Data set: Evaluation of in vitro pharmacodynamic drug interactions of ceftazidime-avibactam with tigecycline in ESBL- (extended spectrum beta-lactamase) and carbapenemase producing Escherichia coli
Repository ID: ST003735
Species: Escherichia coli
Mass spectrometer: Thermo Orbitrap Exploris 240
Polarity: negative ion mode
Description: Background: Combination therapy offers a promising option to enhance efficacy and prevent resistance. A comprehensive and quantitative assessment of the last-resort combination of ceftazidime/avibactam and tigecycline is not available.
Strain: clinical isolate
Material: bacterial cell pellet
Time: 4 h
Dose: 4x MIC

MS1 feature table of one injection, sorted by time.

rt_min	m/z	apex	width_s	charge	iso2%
1.40	383.3173	9.6e4	3	-	-
1.40	177.0419	8.0e4	3	-	-
1.40	156.9988	7.8e4	10	-	-
1.41	263.1290	1.0e6	5	1	-
1.41	169.1236	3.5e5	5	-	-
1.41	297.2436	3.3e5	10	-	-
1.41	239.1290	3.0e5	11	-	-
1.41	108.0568	2.2e5	7	-	-
1.41	309.1532	2.1e5	15	-	-
1.41	185.0012	1.8e5	4	-	-
1.41	285.2436	1.8e5	6	-	-
1.41	75.0088	1.5e5	16	-	-
1.41	86.0248	1.2e5	11	-	-
1.42	133.0521	1.7e6	4	-	-
1.42	91.0302	1.7e6	8	-	-
1.42	92.0255	1.6e6	8	-	-
1.42	68.0143	1.1e6	8	-	-
1.42	271.2280	7.9e5	7	1	-
1.42	65.9986	7.4e5	2	-	-
1.42	99.0201	6.4e5	3	-	-
1.42	673.4621	2.5e5	16	-	-
1.42	672.4544	2.5e5	7	-	-
1.42	146.0725	2.3e5	10	-	-
1.42	427.7525	1.3e5	12	-	-
1.42	314.7289	1.3e5	11	-	-
1.42	397.2271	1.2e5	17	-	-
1.42	94.0048	1.2e5	4	-	-
1.42	121.0291	1.2e5	7	-	-
1.43	241.1447	5.7e5	6	-	-
1.43	81.5011	5.3e5	5	-	-
1.43	233.1548	4.2e5	5	-	-
1.43	203.9396	3.7e5	21	-	-
1.43	745.5579	1.9e5	11	-	-
1.43	153.0923	1.5e5	4	-	-
1.43	143.0715	9.8e4	18	-	-
1.44	236.1055	1.8e6	6	1	-
1.44	201.1134	1.4e6	3	-	-
1.44	221.1549	1.3e6	6	1	-
1.44	309.1705	1.0e6	6	1	-
1.44	277.1844	9.1e5	9	1	-
1.44	147.9467	4.6e5	21	-	-
1.44	587.3591	3.0e5	3	-	-
1.44	329.1528	2.8e5	6	-	-
1.44	220.1466	2.8e5	4	-	-
1.44	156.0015	1.7e5	11	-	-
1.44	215.1290	1.0e5	3	-	-
1.44	285.2074	7.8e4	4	-	-
1.45	129.0559	5.1e5	14	-	-
1.45	85.9491	4.4e5	3	-	-
1.45	323.1689	2.7e5	13	-	-
1.45	141.0923	2.6e5	4	-	-
1.45	136.8634	2.3e5	7	-	-
1.45	295.1374	2.2e5	9	-	-
1.45	257.2124	2.1e5	8	-	-
1.45	312.7313	1.8e5	14	-	-
1.45	251.0594	1.3e5	17	-	-
1.45	208.9582	1.1e5	8	-	-
1.46	311.1865	6.5e5	6	-	-
1.46	84.6157	5.9e5	4	-	-
1.46	191.1079	5.4e5	4	-	-
1.46	239.9702	2.6e5	18	-	-
1.46	216.8305	1.1e5	10	-	-
1.47	92.0255	2.3e6	2	-	-
1.47	133.0521	2.1e6	2	-	-
1.47	91.0302	1.9e6	2	-	-
1.47	186.0787	1.9e6	2	-	-
1.47	172.0630	1.8e6	2	-	-
1.47	130.0412	1.8e6	2	-	-
1.47	157.0521	1.8e6	3	-	-
1.47	213.0896	1.7e6	2	-	-
1.47	109.0408	1.6e6	2	-	-
1.47	171.0678	1.6e6	2	-	-
1.47	118.0412	1.4e6	3	-	-
1.47	163.0627	1.3e6	2	-	-
1.47	68.0143	1.3e6	2	-	-
1.47	66.0098	1.2e6	2	-	-
1.47	159.0678	1.1e6	2	-	-
1.47	120.0568	1.1e6	2	-	-
1.47	198.0787	1.1e6	2	-	-
1.47	124.0518	1.1e6	2	-	-
1.47	225.0896	1.0e6	2	-	-
1.47	121.0521	1.0e6	2	-	-
1.47	147.0678	9.7e5	3	-	-
1.47	134.0361	9.6e5	5	-	-
1.47	252.1004	9.5e5	2	-	-
1.47	65.9986	8.5e5	2	-	-
1.47	122.0361	8.5e5	3	-	-
1.47	237.0895	7.9e5	3	-	-
1.47	108.0204	7.3e5	3	-	-
1.47	116.0256	6.7e5	4	-	-
1.47	200.0944	6.4e5	3	-	-
1.47	210.0786	6.3e5	3	-	-
1.47	227.1052	6.0e5	3	-	-
1.47	188.0943	5.9e5	4	-	-
1.47	211.0739	5.8e5	3	-	-
1.47	173.0834	5.7e5	3	-	-
1.47	161.0834	5.5e5	3	-	-
1.47	223.0738	5.0e5	3	-	-
1.47	105.0459	5.0e5	2	-	-
1.47	82.0299	5.0e5	3	-	-
1.47	239.1052	4.9e5	4	-	-
1.47	266.1160	4.8e5	3	-	-
1.47	185.0832	4.2e5	9	-	-
1.47	264.1004	3.9e5	4	-	-
1.47	238.0847	3.7e5	7	-	-
1.47	182.0474	3.7e5	7	-	-
1.47	199.0739	3.5e5	5	-	-
1.47	201.0896	3.4e5	5	-	-
1.47	93.0095	3.1e5	5	-	-
1.47	243.1001	2.9e5	3	-	-
1.47	279.1113	2.8e5	7	-	-
1.47	162.0787	2.8e5	6	-	-
1.47	200.0578	2.5e5	7	-	-
1.47	251.1052	2.2e5	7	-	-
1.47	114.9342	1.8e5	16	-	-
1.47	85.0044	1.5e5	9	-	-
1.47	123.0200	1.2e5	7	-	-
1.48	79.9437	1.7e6	4	-	-
1.48	265.1480	9.4e5	19	-	-
1.48	243.1966	7.0e5	6	-	-
1.48	743.4863	4.8e5	7	-	-
1.48	700.9881	2.7e5	6	1	-
1.48	353.2008	2.2e5	19	-	-
1.48	205.9375	2.2e5	14	-	-
1.48	87.0088	2.2e5	19	-	-
1.48	182.9887	1.2e5	15	-	-
1.48	169.0872	1.2e5	14	-	-
1.49	85.9490	9.1e5	2	-	-
1.49	199.1341	4.2e5	13	-	-
1.49	745.5463	3.0e5	2	-	-
1.49	125.8992	2.4e5	4	-	-
1.49	225.1497	2.3e5	10	-	-
1.49	229.1810	2.2e5	11	-	-
1.49	277.1445	2.1e5	8	-	-
1.49	74.0329	1.7e5	7	-	-
1.49	699.9801	1.6e5	11	-	-
1.49	241.9684	1.3e5	14	-	-
1.50	236.0963	1.3e6	5	1	-
1.50	840.5501	3.2e5	7	-	-
1.50	673.9637	1.9e5	8	-	-
1.50	785.5336	1.7e5	7	-	-
1.50	307.1587	1.7e5	7	-	-
1.50	575.3718	1.6e5	3	-	-
1.51	84.3918	4.2e5	6	-	-
1.51	117.9288	3.8e5	17	-	-
1.51	772.5207	2.8e5	9	-	-
1.51	215.1653	2.7e5	10	-	-
1.51	355.1955	2.0e5	7	-	-
1.51	179.8735	1.7e5	4	-	-
1.51	80.1669	1.6e5	6	-	-
1.52	101.0609	2.0e6	6	1	-
1.52	84.6157	1.7e6	6	-	-
1.52	83.1699	1.5e6	5	-	-
1.52	81.6126	1.2e6	6	-	-
1.52	82.8345	1.2e6	6	-	-
1.52	80.0553	1.1e6	6	-	-
1.52	85.9491	9.4e5	4	-	-
1.52	255.1238	9.0e5	6	-	-
1.52	801.5646	7.3e5	9	1	18
1.52	83.0576	7.2e5	6	-	-
1.52	81.5003	5.5e5	6	-	-
1.52	84.7272	4.6e5	6	-	-
1.52	77.1646	2.6e5	4	-	-
1.52	80.1677	2.5e5	4	-	-
1.52	183.3769	2.2e5	6	-	-
1.52	186.8814	2.2e5	6	-	-
1.52	719.7481	2.2e5	6	-	-
1.52	733.7686	2.1e5	6	-	-
1.52	83.2813	2.1e5	6	-	-
1.52	309.1748	2.1e5	4	-	-
1.52	81.7240	2.1e5	5	-	-
1.52	313.2386	1.9e5	9	-	-
1.52	733.2266	1.8e5	4	-	-
1.52	186.8801	1.6e5	6	-	-
1.53	854.5652	4.4e5	4	-	-
1.53	690.4962	3.2e5	4	-	-
1.53	826.5343	3.1e5	7	-	-
1.53	841.5516	3.1e5	7	-	-
1.53	86.0606	3.0e5	8	-	-
1.53	744.4894	2.6e5	7	-	-
1.53	689.4395	2.4e5	6	-	-
1.53	747.2404	2.1e5	6	-	-
1.53	757.5019	2.1e5	9	-	-
1.53	87.5063	1.8e5	8	-	-
1.53	279.1602	1.8e5	4	-	-
1.53	713.4945	1.6e5	9	-	-
1.53	78.6104	1.5e5	4	-	-
1.54	341.1796	2.5e5	4	-	-
1.54	249.1531	1.8e5	7	-	-
1.55	665.4396	2.1e6	6	1	8
1.55	185.1184	9.7e5	7	-	-
1.55	735.4823	7.9e5	3	-	-
1.55	777.5943	7.8e5	4	1	-
1.55	699.4967	7.5e5	4	-	-
1.55	77.0532	6.8e5	6	-	-
1.55	771.5180	6.8e5	9	-	-
1.55	777.5544	4.5e5	7	-	-
1.55	789.5284	3.6e5	4	-	-
1.55	391.2262	3.5e5	3	-	-
1.55	130.9313	2.4e5	5	-	-
1.55	677.4397	2.2e5	5	-	-
1.55	72.9932	1.9e5	16	-	-
1.55	78.3865	1.6e5	5	-	-
1.56	659.4655	2.0e6	3	-	-
1.56	673.4808	2.0e6	3	-	-
1.56	92.0255	1.9e6	3	-	-
1.56	131.0364	1.8e6	4	-	-
1.56	200.9996	1.8e6	3	-	-
1.56	91.0302	1.4e6	3	-	-
1.56	172.0630	1.3e6	5	-	-
1.56	763.5125	1.3e6	3	1	-
1.56	133.0521	1.3e6	4	-	-
1.56	671.4653	1.2e6	4	1	-
1.56	157.0521	1.2e6	5	-	-
1.56	66.0098	1.1e6	6	-	-
1.56	163.0627	1.1e6	3	-	-
1.56	109.0408	1.1e6	4	-	-
1.56	118.0412	9.7e5	4	-	-
1.56	685.4809	8.5e5	3	-	-
1.56	132.0569	8.0e5	3	-	-
1.56	619.4341	7.6e5	3	-	-
1.56	120.0568	7.2e5	6	-	-
1.56	121.0521	6.5e5	3	-	-
1.56	69.0095	6.0e5	6	-	-
1.56	82.0411	5.4e5	9	-	-
1.56	95.0252	4.8e5	5	-	-
1.56	97.0408	4.5e5	5	-	-
1.56	116.9346	4.1e5	4	-	-
1.56	148.0518	3.7e5	5	-	-
1.56	709.5330	3.6e5	2	-	-
1.56	631.4342	3.5e5	2	-	-
1.56	327.1637	3.3e5	3	-	-
1.56	273.1345	3.0e5	5	-	-
1.56	161.0470	2.9e5	4	-	-
1.56	110.0360	2.6e5	7	-	-
1.56	121.0287	2.5e5	9	-	-
1.56	164.0468	1.6e5	2	-	-
1.56	160.0630	1.5e5	3	-	-
1.57	230.9826	1.8e6	2	-	-
1.57	269.1396	1.6e6	3	-	-
1.57	67.0302	1.5e6	2	-	-
1.57	112.9857	1.5e6	2	-	-
1.57	215.0055	1.3e6	2	-	-
1.57	124.0518	1.2e6	4	-	-
1.57	194.9739	9.8e5	3	-	-
1.57	313.0358	8.9e5	2	-	-
1.57	184.0630	7.9e5	2	-	-
1.57	198.0787	6.9e5	4	-	-
1.57	79.0302	5.8e5	2	-	-
1.57	641.4703	4.5e5	2	-	-
1.57	223.0739	4.5e5	4	-	-
1.57	170.0473	3.9e5	9	-	-
1.57	125.9004	3.5e5	4	-	-
1.57	190.0736	3.4e5	6	-	-
1.57	285.1346	2.7e5	4	-	-
1.57	159.0314	2.6e5	4	-	-
1.57	135.0201	2.4e5	12	-	-
1.57	193.0872	1.5e5	5	-	-
1.57	156.0015	1.1e5	5	-	-
1.58	674.4759	2.3e6	3	1	-
1.58	660.4606	2.2e6	6	1	-
1.58	676.4922	2.0e6	4	1	-
1.58	187.1341	1.7e6	3	-	-
1.58	700.4914	1.6e6	3	1	-
1.58	351.1853	1.5e6	2	-	-
1.58	634.4452	1.5e6	3	1	-
1.58	455.2419	1.4e6	2	-	-
1.58	227.1290	1.2e6	3	-	-
1.58	78.0573	1.2e6	3	-	-
1.58	251.0594	1.1e6	4	-	-
1.58	756.5541	1.1e6	4	1	-
1.58	200.0932	1.1e6	3	-	-
1.58	568.3638	1.0e6	2	-	-
1.58	459.2060	1.0e6	3	-	-
1.58	686.4755	1.0e6	3	-	-
1.58	440.7603	9.5e5	3	2	-
1.58	469.2576	9.4e5	2	-	-
1.58	648.4606	8.7e5	3	1	-
1.58	582.3796	8.0e5	3	-	-
1.58	379.2167	6.4e5	3	-	-
1.58	76.4999	6.1e5	4	-	-
1.58	199.0977	5.7e5	3	-	-
1.58	229.1446	5.3e5	3	-	-
1.58	201.1497	5.2e5	4	-	-
1.58	167.0383	5.1e5	3	-	-
1.58	127.0766	4.3e5	4	-	-
1.58	257.1396	4.3e5	4	-	-
1.58	79.6146	4.1e5	4	-	-
1.58	78.1687	4.0e5	3	-	-
1.58	187.0758	3.9e5	3	-	-
1.58	856.5108	3.7e5	3	-	-
1.58	215.1290	3.5e5	6	-	-
1.58	235.0977	3.2e5	4	-	-
1.58	101.0245	3.1e5	4	-	-
1.58	243.1240	2.8e5	3	-	-
1.58	267.0907	2.0e5	3	-	-
1.59	492.3099	2.2e6	4	1	-
1.59	183.1028	2.0e6	3	-	-
1.59	427.7525	2.0e6	4	2	-
1.59	173.1184	1.6e6	3	-	-
1.59	169.0984	1.4e6	3	-	-
1.59	420.7448	1.3e6	4	-	-
1.59	259.1089	1.2e6	3	-	-
1.59	434.7605	1.2e6	3	-	-
1.59	125.0358	1.1e6	3	-	-
1.59	85.0296	9.4e5	3	-	-
1.59	221.8007	9.3e5	6	-	-
1.59	228.1606	9.1e5	2	-	-
1.59	325.1196	8.8e5	2	-	-
1.59	433.7523	8.0e5	3	2	-
1.59	266.0745	7.9e5	3	-	-
1.59	199.1090	7.3e5	2	-	-
1.59	123.9022	7.0e5	26	-	-
1.59	421.7532	6.2e5	3	-	-
1.59	169.0872	6.2e5	3	-	-
1.59	212.8348	6.2e5	5	-	-
1.59	214.8331	6.1e5	3	-	-
1.59	179.0384	4.8e5	3	-	-
1.59	447.7681	4.6e5	4	-	-
1.59	356.1040	4.1e5	2	-	-
1.59	275.1403	4.0e5	4	-	-
1.59	426.7447	3.5e5	4	-	-
1.59	191.0716	3.5e5	2	-	-
1.59	261.1245	3.1e5	2	-	-
1.59	201.1134	2.8e5	4	-	-
1.59	243.1604	2.0e5	2	-	-
1.59	239.0596	1.6e5	5	-	-
1.59	214.1451	1.6e5	3	-	-
1.59	407.7371	1.6e5	4	-	-
1.60	241.0833	1.0e6	4	-	-
1.60	157.0872	9.6e5	5	-	-
1.60	223.7985	9.5e5	30	-	-
1.60	225.7961	5.7e5	4	-	-
1.60	438.2632	5.5e5	6	-	-
1.60	301.1042	3.2e5	2	-	-
1.60	476.2787	1.7e5	4	-	-
1.60	127.8975	1.1e5	6	-	-
1.61	109.0409	9.6e5	2	-	-
1.61	91.0303	9.1e5	3	-	-
1.61	131.0365	4.1e5	2	-	-
1.61	277.0598	4.0e5	2	-	-
1.61	199.0073	2.7e5	4	-	-
1.61	155.0828	1.3e5	3	-	-
1.61	98.0249	1.1e5	6	-	-
1.62	424.2477	2.2e6	7	1	3
1.62	721.5014	3.0e5	8	-	-
1.62	319.1301	2.7e5	5	-	-
1.62	229.1559	8.2e4	8	-	-
1.63	87.0452	4.7e5	12	-	-
1.63	415.3072	1.9e5	26	-	-
1.63	158.1269	1.4e5	32	-	-
1.64	422.2319	1.9e5	7	-	-
1.64	183.0678	1.2e5	3	-	-
1.64	285.1125	1.2e5	2	-	-
1.64	174.0786	9.7e4	8	-	-
1.64	227.1052	7.7e4	7	-	-
1.65	61.9884	1.5e6	4	-	-
1.65	412.3187	2.3e5	6	-	-
1.65	196.0712	1.4e5	4	-	-
1.65	352.2973	7.5e4	6	-	-
1.67	61.0183	2.1e6	5	-	-
1.67	136.8634	2.1e5	8	-	-
1.67	247.0590	1.4e5	5	-	-
1.67	136.0168	7.9e4	6	-	-
1.68	93.0347	7.2e5	4	-	-
1.68	163.0403	6.5e5	5	1	-
1.68	91.0554	1.3e5	5	-	-
1.69	136.8918	1.8e5	64	-	-
1.69	387.2760	9.9e4	16	-	-
1.69	165.9064	8.8e4	8	-	-
1.69	239.9703	8.4e4	15	-	-
1.70	133.9919	1.8e5	4	-	-
1.70	401.2916	1.6e5	21	-	-
1.70	177.0784	9.8e4	6	-	-
1.70	219.0777	9.4e4	6	-	-
1.71	61.9884	1.7e6	11	-	-
1.71	112.0171	2.1e5	3	-	-
1.71	114.9364	1.5e5	5	-	-
1.71	358.2969	1.2e5	35	-	-
1.71	121.0409	7.5e4	5	-	-
1.72	134.8948	5.6e5	39	-	-
1.72	149.0610	3.7e5	5	1	-
1.74	90.0098	3.7e5	6	-	-
1.74	66.0098	2.7e5	6	-	-
1.74	131.0365	2.4e5	7	-	-
1.74	117.0208	1.2e5	8	-	-
1.74	215.0928	7.8e4	6	-	-
1.75	186.1138	2.4e5	9	-	-
1.75	163.9084	1.9e5	5	-	-
1.75	253.1197	9.2e4	5	-	-
1.76	180.0338	4.5e5	4	-	-
1.76	285.1457	4.1e5	6	1	-
1.78	157.1236	1.0e6	4	-	-
1.78	163.0767	1.2e5	6	-	-
1.78	157.8722	8.7e4	3	-	-
1.78	165.9066	7.6e4	7	-	-
1.79	136.8634	4.4e5	4	-	-
1.79	315.0949	2.1e5	5	-	-
1.79	155.8744	2.1e5	5	-	-
1.79	275.0115	1.2e5	4	-	-
